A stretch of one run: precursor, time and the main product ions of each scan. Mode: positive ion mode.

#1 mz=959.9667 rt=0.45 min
# <10%
162.9830 167.0262 327.2365 573.2117 608.7375 726.7211
# 10-40%
423.2745 741.4709 957.9969
# >40%
959.9632

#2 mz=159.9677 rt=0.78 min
# <10%
98.9787 115.9755 118.9809 129.9619 131.9620 140.9628
# 10-40%
97.9688 113.9650 141.9577
# >40%
159.9689

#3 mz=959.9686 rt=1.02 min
# <10%
115.0351 674.3604 957.9045
# 10-40%
541.0442 619.9891 621.8378 730.7499 749.7816 957.9708
# >40%
959.9637

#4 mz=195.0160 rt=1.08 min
# 10-40%
91.9693 92.9013 111.9791 135.0415 155.8735 166.9841 168.9189 174.9886 195.0151
# >40%
173.9823

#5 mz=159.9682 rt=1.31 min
# <10%
136.9508 142.1300
# 10-40%
97.9670 98.9756 118.9444 131.9713 141.9590 143.8649 146.9599
# >40%
159.9669

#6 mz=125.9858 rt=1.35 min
# <10%
86.9653 102.9712 117.9376 120.9778 125.9877
# >40%
84.9611

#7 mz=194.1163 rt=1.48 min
# <10%
112.0250 116.9863 118.9390 152.9501 160.0300 171.9760 173.0085
# 10-40%
135.0457 170.9659
# >40%
194.1150

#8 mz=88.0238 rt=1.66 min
# >40%
87.0046

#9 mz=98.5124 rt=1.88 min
# <10%
94.7669 96.1767
# 10-40%
87.0043 96.0124 96.1943 96.2207 97.0112
# >40%
98.5121

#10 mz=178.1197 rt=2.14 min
# <10%
84.9608 89.9642 122.0676 136.0720
# 10-40%
116.0018 119.0506 131.0038 149.0135 155.9740
# >40%
178.1220

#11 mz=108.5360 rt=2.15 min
# >40%
86.0079 87.0058 95.0102 96.0062 97.9571

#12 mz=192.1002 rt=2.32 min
# <10%
121.1031 131.0879 134.0591 135.0448 149.0712 150.0766 159.0074 167.9960 188.0471
# >40%
192.1021

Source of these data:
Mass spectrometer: maXis
Run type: blank
Method: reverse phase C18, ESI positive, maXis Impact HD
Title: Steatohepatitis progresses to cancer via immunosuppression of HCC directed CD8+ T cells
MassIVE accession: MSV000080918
